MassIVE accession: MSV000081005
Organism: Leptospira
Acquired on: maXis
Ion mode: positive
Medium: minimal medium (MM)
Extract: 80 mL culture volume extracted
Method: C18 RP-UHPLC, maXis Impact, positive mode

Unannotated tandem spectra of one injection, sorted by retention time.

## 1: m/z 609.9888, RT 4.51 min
569.270 / 7; 525.247 / 8; 481.221 / 7; 283.153 / 7; 239.131 / 7; 221.121 / 7; 177.099 / 34; 175.082 / 6; 155.059 / 7; 137.049 / 7; 134.079 / 7; 133.076 / 100; 131.061 / 8; 113.051 / 9; 111.035 / 8; 99.036 / 5; 89.053 / 68; 87.037 / 17

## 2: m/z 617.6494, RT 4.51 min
613.290 / 7; 569.270 / 10; 525.245 / 10; 481.223 / 11; 437.201 / 6; 283.153 / 7; 239.130 / 6; 221.122 / 8; 177.099 / 38; 155.059 / 8; 137.049 / 7; 134.079 / 7; 133.076 / 100; 131.060 / 8; 113.051 / 8; 111.036 / 7; 89.053 / 63; 87.037 / 15

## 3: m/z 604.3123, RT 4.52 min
569.269 / 12; 525.245 / 14; 481.223 / 12; 437.202 / 8; 393.177 / 7; 327.177 / 6; 283.155 / 8; 221.121 / 8; 177.098 / 38; 155.059 / 7; 137.049 / 8; 134.079 / 7; 133.076 / 100; 131.060 / 7; 113.050 / 8; 111.036 / 8; 89.053 / 72; 87.037 / 16

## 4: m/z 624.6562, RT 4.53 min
622.974 / 11; 621.971 / 59; 569.260 / 10; 525.239 / 9; 481.218 / 9; 283.150 / 8; 239.129 / 7; 221.119 / 7; 177.097 / 37; 155.057 / 12; 137.048 / 9; 133.074 / 100; 131.059 / 9; 113.050 / 8; 111.034 / 6; 95.040 / 7; 89.052 / 73; 87.036 / 17

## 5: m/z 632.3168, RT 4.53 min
613.285 / 8; 569.262 / 10; 525.240 / 10; 481.218 / 8; 283.151 / 7; 239.127 / 6; 221.119 / 9; 177.097 / 40; 175.082 / 7; 155.056 / 9; 137.047 / 7; 134.078 / 7; 133.074 / 100; 131.059 / 9; 113.050 / 7; 111.034 / 6; 89.052 / 62; 87.036 / 17

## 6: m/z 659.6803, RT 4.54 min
657.304 / 7; 613.281 / 7; 569.261 / 10; 525.240 / 10; 481.217 / 8; 327.171 / 6; 221.118 / 10; 177.097 / 40; 175.082 / 6; 155.058 / 7; 137.047 / 6; 134.077 / 7; 133.074 / 100; 131.059 / 8; 113.049 / 6; 111.035 / 6; 89.052 / 58; 87.036 / 13

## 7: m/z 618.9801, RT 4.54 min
613.285 / 9; 569.263 / 13; 525.239 / 14; 481.218 / 13; 437.195 / 8; 393.175 / 7; 283.152 / 6; 239.128 / 7; 221.120 / 9; 177.097 / 38; 155.057 / 10; 137.048 / 9; 134.077 / 7; 133.074 / 100; 113.050 / 9; 111.034 / 7; 89.052 / 67; 87.036 / 18

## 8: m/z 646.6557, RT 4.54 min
613.283 / 6; 569.262 / 8; 525.240 / 10; 481.219 / 8; 437.198 / 6; 283.150 / 7; 221.118 / 7; 177.097 / 43; 175.082 / 6; 155.057 / 7; 137.048 / 8; 134.078 / 7; 133.074 / 100; 131.059 / 9; 113.050 / 7; 111.034 / 7; 89.052 / 62; 87.036 / 14

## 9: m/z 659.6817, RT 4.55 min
657.310 / 6; 613.285 / 7; 569.264 / 11; 525.243 / 10; 481.217 / 7; 283.152 / 7; 221.120 / 7; 177.097 / 42; 175.082 / 7; 155.058 / 10; 137.048 / 6; 134.078 / 8; 133.075 / 100; 131.059 / 8; 113.050 / 7; 111.034 / 7; 89.052 / 74; 87.036 / 16

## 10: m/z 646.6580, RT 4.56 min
613.288 / 8; 569.264 / 10; 525.241 / 11; 481.220 / 10; 437.197 / 8; 239.129 / 7; 221.120 / 7; 177.097 / 40; 175.082 / 7; 155.057 / 10; 137.048 / 8; 134.078 / 7; 133.075 / 100; 131.059 / 10; 113.050 / 7; 111.034 / 7; 89.052 / 67; 87.036 / 16

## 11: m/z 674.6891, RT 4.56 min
613.286 / 8; 569.261 / 8; 525.241 / 10; 481.219 / 8; 371.196 / 7; 283.151 / 8; 221.120 / 9; 177.097 / 44; 175.081 / 8; 155.057 / 9; 137.048 / 7; 134.078 / 8; 133.075 / 100; 131.059 / 9; 113.050 / 7; 111.035 / 7; 89.052 / 59; 87.036 / 12

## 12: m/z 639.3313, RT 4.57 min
613.288 / 8; 569.264 / 12; 525.240 / 13; 481.217 / 10; 437.195 / 8; 327.172 / 6; 283.150 / 7; 239.128 / 7; 177.098 / 36; 175.083 / 6; 155.057 / 11; 137.048 / 8; 133.074 / 100; 131.058 / 8; 113.050 / 8; 111.035 / 7; 89.052 / 71; 87.037 / 19

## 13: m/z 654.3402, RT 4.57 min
569.262 / 9; 525.240 / 8; 481.217 / 7; 371.195 / 7; 327.173 / 7; 221.120 / 8; 177.097 / 42; 175.082 / 7; 155.057 / 9; 137.047 / 8; 134.077 / 9; 133.074 / 100; 131.059 / 8; 113.050 / 9; 111.033 / 7; 99.035 / 7; 89.052 / 61; 87.037 / 15

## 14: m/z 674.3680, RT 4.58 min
657.316 / 6; 613.295 / 8; 569.273 / 8; 525.250 / 8; 481.229 / 8; 437.205 / 7; 283.155 / 6; 221.123 / 10; 177.100 / 39; 175.085 / 7; 155.060 / 8; 137.050 / 8; 134.080 / 8; 133.077 / 100; 131.061 / 8; 111.036 / 8; 89.053 / 72; 87.038 / 17

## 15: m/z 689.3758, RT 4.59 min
657.320 / 7; 613.293 / 9; 569.272 / 12; 525.252 / 10; 481.226 / 8; 437.205 / 7; 283.156 / 7; 221.123 / 10; 177.100 / 50; 175.084 / 7; 155.061 / 9; 137.050 / 7; 134.079 / 6; 133.077 / 100; 131.061 / 8; 111.036 / 7; 89.053 / 64; 87.038 / 16

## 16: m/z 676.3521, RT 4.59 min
613.294 / 6; 569.273 / 8; 525.250 / 8; 481.228 / 7; 283.155 / 7; 239.133 / 7; 221.123 / 10; 177.100 / 43; 175.085 / 6; 155.059 / 8; 137.051 / 6; 134.081 / 8; 133.077 / 100; 131.061 / 9; 113.052 / 8; 111.037 / 7; 89.053 / 65; 87.038 / 18

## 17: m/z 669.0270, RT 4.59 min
613.298 / 10; 569.273 / 14; 525.249 / 13; 481.229 / 11; 437.205 / 9; 393.183 / 9; 283.156 / 8; 239.133 / 8; 221.124 / 8; 177.101 / 40; 175.085 / 7; 155.061 / 9; 137.051 / 8; 133.077 / 100; 131.061 / 9; 111.036 / 7; 89.054 / 60; 87.038 / 19

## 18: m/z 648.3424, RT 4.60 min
613.300 / 8; 569.270 / 8; 525.250 / 10; 481.226 / 8; 393.182 / 7; 327.182 / 7; 283.158 / 9; 239.133 / 10; 221.124 / 8; 177.101 / 41; 175.085 / 9; 155.061 / 8; 137.050 / 8; 133.077 / 100; 131.061 / 8; 111.036 / 9; 89.054 / 65; 87.038 / 21

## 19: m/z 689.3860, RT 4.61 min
657.329 / 9; 613.306 / 8; 569.283 / 10; 525.258 / 9; 481.237 / 9; 393.187 / 7; 327.182 / 7; 221.128 / 8; 177.103 / 44; 175.087 / 8; 155.062 / 10; 137.053 / 8; 133.079 / 100; 131.064 / 10; 113.054 / 10; 111.038 / 9; 89.055 / 69; 87.039 / 20

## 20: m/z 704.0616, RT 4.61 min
613.306 / 7; 569.283 / 9; 525.260 / 10; 481.236 / 7; 327.185 / 8; 283.159 / 8; 221.128 / 11; 177.103 / 48; 175.088 / 8; 155.063 / 10; 137.052 / 8; 134.082 / 7; 133.079 / 100; 131.063 / 8; 113.054 / 10; 111.037 / 8; 89.055 / 63; 87.039 / 18

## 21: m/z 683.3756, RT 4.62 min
613.303 / 12; 569.280 / 12; 525.257 / 15; 481.237 / 12; 437.211 / 11; 393.187 / 9; 371.209 / 8; 327.182 / 8; 283.161 / 9; 239.137 / 8; 221.126 / 10; 177.103 / 41; 134.082 / 8; 133.079 / 100; 131.063 / 9; 111.038 / 8; 89.055 / 63; 87.039 / 18

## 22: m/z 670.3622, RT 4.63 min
613.302 / 6; 569.284 / 7; 525.258 / 9; 437.209 / 7; 327.183 / 8; 283.160 / 10; 239.137 / 6; 221.127 / 6; 177.103 / 35; 175.088 / 8; 155.063 / 11; 137.053 / 7; 134.083 / 8; 133.079 / 100; 131.064 / 6; 113.053 / 8; 89.055 / 63; 87.039 / 19

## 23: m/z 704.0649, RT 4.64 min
569.287 / 11; 525.261 / 9; 481.233 / 9; 437.214 / 8; 327.187 / 7; 283.162 / 8; 239.137 / 7; 221.127 / 12; 177.104 / 40; 175.088 / 8; 155.063 / 7; 137.053 / 8; 134.083 / 7; 133.080 / 100; 131.065 / 9; 113.054 / 9; 89.055 / 68; 87.040 / 14

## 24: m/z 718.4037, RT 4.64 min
613.309 / 7; 569.288 / 8; 525.260 / 9; 481.237 / 8; 371.211 / 6; 327.186 / 8; 283.160 / 6; 221.128 / 8; 177.104 / 42; 175.089 / 7; 155.063 / 9; 134.083 / 9; 133.080 / 100; 131.063 / 8; 113.055 / 7; 111.039 / 6; 89.055 / 61; 87.040 / 19

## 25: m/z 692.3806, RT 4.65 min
613.304 / 7; 525.260 / 9; 481.238 / 9; 437.211 / 9; 371.211 / 7; 327.185 / 7; 283.162 / 9; 239.136 / 8; 221.129 / 8; 177.104 / 37; 175.089 / 7; 155.062 / 8; 137.054 / 8; 133.079 / 100; 113.054 / 8; 111.039 / 8; 89.055 / 54; 87.040 / 13

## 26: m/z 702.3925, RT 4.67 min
613.323 / 7; 569.295 / 7; 437.221 / 8; 419.211 / 6; 349.172 / 7; 283.166 / 11; 239.142 / 7; 221.132 / 7; 195.117 / 6; 177.107 / 38; 175.091 / 9; 155.065 / 11; 137.056 / 11; 133.082 / 100; 131.066 / 9; 111.040 / 10; 89.057 / 63; 87.041 / 18

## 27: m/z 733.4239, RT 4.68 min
613.321 / 7; 569.294 / 9; 525.271 / 10; 481.240 / 9; 437.221 / 8; 415.242 / 7; 393.196 / 6; 371.214 / 8; 327.190 / 8; 239.141 / 8; 221.131 / 11; 177.107 / 39; 175.090 / 6; 155.065 / 9; 133.081 / 100; 113.057 / 9; 89.057 / 57; 87.041 / 17

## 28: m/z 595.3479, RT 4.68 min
569.289 / 6; 525.272 / 8; 481.244 / 8; 437.222 / 7; 283.170 / 6; 221.131 / 11; 177.107 / 37; 155.066 / 6; 144.073 / 9; 134.086 / 7; 133.082 / 100; 131.067 / 11; 124.077 / 11; 113.057 / 9; 102.065 / 12; 89.057 / 58; 87.042 / 15; 80.052 / 7

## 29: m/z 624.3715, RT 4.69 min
622.014 / 100; 558.006 / 4; 539.993 / 11; 477.975 / 4; 221.135 / 4; 177.109 / 19; 175.094 / 4; 155.067 / 6; 144.075 / 5; 134.087 / 3; 133.084 / 39; 131.069 / 4; 113.058 / 3; 111.041 / 5; 102.066 / 4; 99.042 / 5; 89.058 / 29; 87.043 / 8

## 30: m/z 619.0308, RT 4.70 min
558.003 / 12; 539.993 / 26; 481.254 / 9; 477.978 / 10; 221.134 / 14; 215.125 / 8; 177.109 / 41; 155.068 / 14; 137.056 / 8; 133.084 / 100; 131.068 / 9; 124.079 / 10; 113.058 / 12; 111.042 / 8; 102.066 / 7; 99.044 / 10; 89.058 / 64; 87.043 / 24

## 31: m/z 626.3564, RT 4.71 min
624.024 / 7; 623.017 / 31; 221.136 / 10; 177.110 / 43; 166.087 / 8; 155.067 / 9; 146.092 / 6; 144.076 / 14; 133.083 / 100; 131.068 / 8; 124.078 / 12; 113.059 / 6; 111.042 / 12; 102.066 / 11; 99.043 / 8; 89.058 / 73; 87.043 / 23; 73.027 / 7

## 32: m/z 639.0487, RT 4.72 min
221.135 / 12; 178.115 / 7; 177.109 / 42; 175.093 / 9; 155.067 / 15; 144.074 / 11; 137.058 / 6; 134.086 / 8; 133.084 / 100; 131.068 / 10; 124.079 / 12; 113.058 / 10; 111.042 / 10; 102.066 / 10; 99.043 / 7; 89.058 / 66; 87.043 / 25; 80.052 / 7

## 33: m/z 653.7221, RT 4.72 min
243.119 / 6; 221.134 / 14; 177.109 / 45; 166.089 / 6; 155.095 / 7; 155.067 / 12; 144.076 / 10; 134.086 / 6; 133.084 / 100; 131.068 / 10; 124.079 / 10; 113.058 / 7; 111.041 / 10; 102.066 / 9; 99.042 / 6; 89.058 / 50; 87.043 / 18; 80.053 / 6

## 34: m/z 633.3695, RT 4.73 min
569.304 / 7; 481.253 / 8; 437.228 / 9; 327.195 / 7; 221.134 / 7; 177.108 / 35; 175.094 / 9; 155.097 / 7; 155.067 / 9; 137.059 / 7; 134.088 / 7; 133.084 / 100; 124.079 / 7; 111.043 / 8; 102.066 / 9; 99.042 / 8; 89.058 / 75; 87.042 / 17

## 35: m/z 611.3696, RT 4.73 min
609.295 / 7; 525.277 / 9; 481.255 / 8; 221.136 / 13; 177.109 / 46; 175.095 / 8; 155.098 / 9; 146.090 / 8; 137.057 / 10; 134.087 / 7; 133.084 / 100; 131.069 / 11; 124.079 / 11; 111.043 / 10; 102.066 / 14; 89.058 / 81; 87.043 / 19; 73.027 / 7

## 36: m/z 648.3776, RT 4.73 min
481.246 / 8; 239.144 / 9; 221.135 / 12; 215.123 / 17; 177.109 / 36; 175.094 / 13; 166.088 / 7; 155.068 / 14; 144.075 / 11; 134.087 / 8; 133.084 / 100; 131.068 / 13; 124.079 / 10; 122.062 / 8; 111.042 / 10; 99.041 / 9; 89.058 / 64; 87.042 / 14

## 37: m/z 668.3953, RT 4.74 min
243.117 / 6; 221.134 / 9; 177.109 / 45; 175.094 / 7; 166.088 / 8; 155.097 / 8; 155.067 / 12; 144.075 / 11; 134.086 / 6; 133.084 / 100; 131.068 / 10; 124.078 / 6; 113.058 / 6; 111.042 / 8; 102.066 / 6; 99.042 / 8; 89.058 / 64; 87.043 / 22

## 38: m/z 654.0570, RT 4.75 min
221.134 / 12; 177.109 / 43; 175.093 / 9; 166.088 / 6; 155.096 / 7; 155.068 / 9; 146.091 / 7; 144.076 / 10; 137.057 / 6; 134.086 / 6; 133.084 / 100; 131.068 / 8; 124.079 / 10; 113.057 / 6; 111.041 / 7; 102.066 / 8; 89.058 / 62; 87.042 / 15

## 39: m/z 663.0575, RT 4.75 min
283.170 / 7; 243.120 / 7; 221.134 / 8; 177.110 / 42; 175.092 / 7; 166.088 / 6; 155.096 / 7; 155.068 / 10; 144.076 / 10; 137.057 / 7; 134.085 / 7; 133.084 / 100; 131.069 / 8; 124.078 / 8; 113.058 / 8; 111.042 / 10; 89.058 / 58; 87.042 / 23

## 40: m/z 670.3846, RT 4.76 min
221.133 / 9; 177.109 / 52; 175.090 / 6; 166.089 / 9; 155.097 / 8; 155.067 / 10; 146.091 / 6; 144.075 / 7; 134.086 / 7; 133.084 / 100; 131.067 / 7; 124.078 / 10; 122.063 / 6; 111.041 / 8; 102.067 / 10; 99.042 / 6; 89.058 / 62; 87.042 / 21

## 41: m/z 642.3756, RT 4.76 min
613.324 / 6; 525.279 / 5; 481.249 / 6; 437.228 / 5; 265.162 / 5; 221.135 / 14; 177.109 / 51; 175.093 / 10; 144.075 / 6; 137.057 / 7; 134.088 / 8; 133.084 / 100; 131.070 / 7; 124.079 / 14; 113.057 / 7; 102.066 / 9; 89.058 / 59; 87.043 / 15

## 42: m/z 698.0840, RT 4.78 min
283.172 / 6; 221.135 / 12; 177.109 / 48; 175.092 / 8; 166.088 / 7; 155.097 / 7; 155.068 / 13; 144.075 / 7; 137.058 / 9; 134.087 / 7; 133.083 / 100; 131.069 / 10; 124.079 / 7; 111.042 / 7; 102.066 / 6; 99.042 / 6; 89.058 / 58; 87.043 / 15

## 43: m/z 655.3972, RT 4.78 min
613.324 / 6; 525.277 / 7; 437.230 / 6; 221.135 / 13; 177.109 / 47; 175.093 / 7; 166.089 / 6; 155.099 / 10; 155.068 / 5; 144.075 / 6; 134.087 / 8; 133.084 / 100; 131.067 / 7; 124.078 / 17; 111.043 / 7; 102.067 / 7; 89.058 / 62; 87.043 / 15

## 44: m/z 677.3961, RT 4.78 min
349.174 / 6; 239.146 / 8; 221.135 / 11; 195.119 / 7; 177.110 / 37; 175.094 / 9; 166.089 / 6; 155.069 / 11; 146.092 / 9; 144.075 / 8; 133.084 / 100; 131.069 / 9; 124.078 / 7; 113.059 / 6; 111.041 / 7; 99.043 / 6; 89.057 / 59; 87.042 / 14

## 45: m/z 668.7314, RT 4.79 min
221.136 / 14; 177.109 / 53; 175.094 / 11; 166.088 / 8; 155.096 / 9; 155.067 / 8; 146.092 / 10; 144.075 / 7; 134.087 / 7; 133.084 / 100; 131.068 / 9; 124.079 / 19; 117.089 / 6; 113.058 / 8; 102.065 / 12; 89.058 / 61; 87.043 / 21; 80.054 / 8

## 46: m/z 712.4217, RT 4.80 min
221.135 / 13; 177.110 / 51; 175.092 / 7; 166.089 / 8; 155.097 / 8; 155.068 / 9; 146.092 / 6; 144.075 / 12; 134.087 / 7; 133.084 / 100; 131.067 / 10; 124.078 / 9; 122.063 / 6; 113.058 / 7; 111.042 / 8; 99.042 / 9; 89.058 / 69; 87.042 / 20

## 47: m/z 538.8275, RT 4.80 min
221.135 / 7; 177.109 / 39; 166.087 / 12; 155.098 / 10; 155.068 / 11; 146.092 / 9; 144.075 / 21; 133.084 / 100; 131.068 / 7; 124.078 / 15; 122.065 / 8; 111.042 / 13; 102.065 / 14; 99.043 / 12; 89.058 / 75; 87.043 / 19; 80.053 / 8; 73.027 / 12

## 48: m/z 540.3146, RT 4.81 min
221.133 / 14; 177.109 / 47; 166.089 / 7; 155.097 / 7; 155.068 / 10; 146.093 / 7; 144.076 / 15; 133.083 / 100; 131.068 / 8; 124.079 / 20; 122.063 / 12; 111.042 / 14; 102.065 / 17; 99.042 / 18; 89.058 / 72; 87.042 / 22; 80.054 / 11; 73.027 / 7

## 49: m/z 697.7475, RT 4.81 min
265.159 / 5; 239.142 / 5; 221.135 / 10; 177.109 / 43; 175.093 / 7; 166.088 / 7; 155.096 / 11; 155.070 / 6; 146.092 / 6; 144.075 / 8; 134.087 / 5; 133.084 / 100; 131.066 / 7; 124.078 / 16; 102.065 / 10; 89.058 / 55; 87.041 / 13; 80.054 / 7

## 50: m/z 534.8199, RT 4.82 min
177.109 / 40; 175.094 / 10; 155.097 / 10; 144.075 / 15; 137.056 / 7; 133.084 / 100; 131.070 / 7; 124.079 / 17; 122.064 / 15; 117.091 / 12; 111.043 / 21; 102.066 / 38; 100.050 / 11; 99.042 / 18; 89.058 / 95; 87.042 / 27; 80.053 / 15; 73.027 / 13

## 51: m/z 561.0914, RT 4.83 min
221.136 / 15; 177.110 / 51; 166.088 / 12; 155.099 / 8; 155.069 / 13; 146.093 / 9; 144.075 / 24; 133.084 / 100; 131.068 / 11; 124.079 / 19; 122.063 / 17; 111.042 / 18; 102.066 / 15; 99.041 / 10; 89.058 / 84; 87.042 / 24; 80.053 / 10; 73.027 / 8

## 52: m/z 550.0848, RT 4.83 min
221.134 / 9; 177.109 / 53; 166.086 / 9; 155.096 / 12; 155.067 / 10; 146.090 / 9; 144.075 / 14; 133.084 / 100; 131.068 / 9; 124.078 / 18; 122.063 / 10; 111.044 / 8; 102.066 / 28; 99.043 / 12; 89.058 / 72; 87.042 / 22; 80.053 / 11; 73.027 / 12

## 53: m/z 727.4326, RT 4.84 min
221.135 / 13; 177.110 / 44; 175.093 / 10; 166.087 / 8; 155.097 / 8; 146.092 / 8; 144.076 / 8; 136.073 / 11; 134.087 / 9; 133.083 / 100; 131.067 / 7; 129.101 / 14; 124.078 / 15; 120.078 / 9; 102.065 / 7; 89.058 / 58; 87.042 / 11; 86.096 / 8

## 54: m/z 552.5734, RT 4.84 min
221.134 / 7; 177.109 / 31; 166.089 / 9; 155.097 / 16; 155.067 / 9; 146.092 / 7; 144.075 / 17; 133.084 / 100; 131.068 / 7; 124.079 / 28; 122.063 / 11; 111.041 / 9; 102.066 / 18; 99.042 / 9; 89.058 / 59; 87.043 / 18; 80.052 / 9; 73.027 / 8

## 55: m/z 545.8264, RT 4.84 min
221.136 / 9; 201.110 / 5; 178.114 / 5; 177.109 / 39; 155.095 / 8; 146.092 / 10; 144.075 / 13; 134.085 / 7; 133.084 / 100; 131.069 / 6; 124.079 / 25; 111.044 / 6; 102.067 / 26; 99.042 / 9; 89.058 / 59; 87.043 / 17; 80.054 / 9; 73.027 / 17

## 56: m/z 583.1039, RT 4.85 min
221.135 / 16; 188.100 / 7; 177.110 / 48; 166.089 / 11; 155.097 / 11; 155.067 / 9; 146.090 / 10; 144.075 / 13; 133.083 / 100; 131.068 / 10; 124.079 / 14; 122.063 / 11; 111.043 / 9; 102.066 / 11; 99.042 / 8; 89.058 / 65; 87.043 / 17; 73.028 / 9

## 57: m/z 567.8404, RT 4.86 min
221.134 / 13; 177.109 / 45; 175.093 / 9; 166.088 / 9; 155.098 / 13; 155.068 / 14; 146.091 / 10; 144.075 / 15; 133.084 / 100; 124.079 / 16; 122.063 / 13; 111.042 / 12; 102.067 / 17; 99.042 / 13; 89.058 / 73; 87.043 / 27; 80.053 / 9; 73.027 / 14

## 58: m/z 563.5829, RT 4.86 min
221.135 / 14; 177.109 / 42; 166.088 / 8; 155.096 / 9; 155.068 / 8; 146.092 / 12; 144.075 / 11; 134.087 / 10; 133.084 / 100; 124.079 / 19; 122.063 / 7; 111.042 / 9; 102.066 / 19; 99.042 / 9; 89.058 / 68; 87.042 / 21; 80.053 / 8; 73.027 / 12

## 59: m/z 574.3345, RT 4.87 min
221.134 / 6; 177.109 / 42; 166.089 / 7; 155.098 / 10; 155.068 / 9; 146.092 / 11; 144.076 / 12; 134.087 / 8; 133.084 / 100; 131.069 / 8; 124.078 / 16; 122.063 / 12; 111.042 / 10; 102.066 / 20; 99.042 / 11; 89.058 / 59; 87.043 / 18; 73.027 / 9

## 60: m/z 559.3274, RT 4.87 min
221.133 / 10; 178.114 / 5; 177.110 / 43; 175.095 / 7; 168.105 / 5; 166.089 / 6; 155.098 / 6; 146.093 / 9; 144.077 / 11; 133.084 / 100; 131.069 / 7; 124.079 / 25; 111.041 / 7; 102.066 / 27; 89.058 / 55; 87.043 / 16; 80.053 / 9; 73.026 / 11
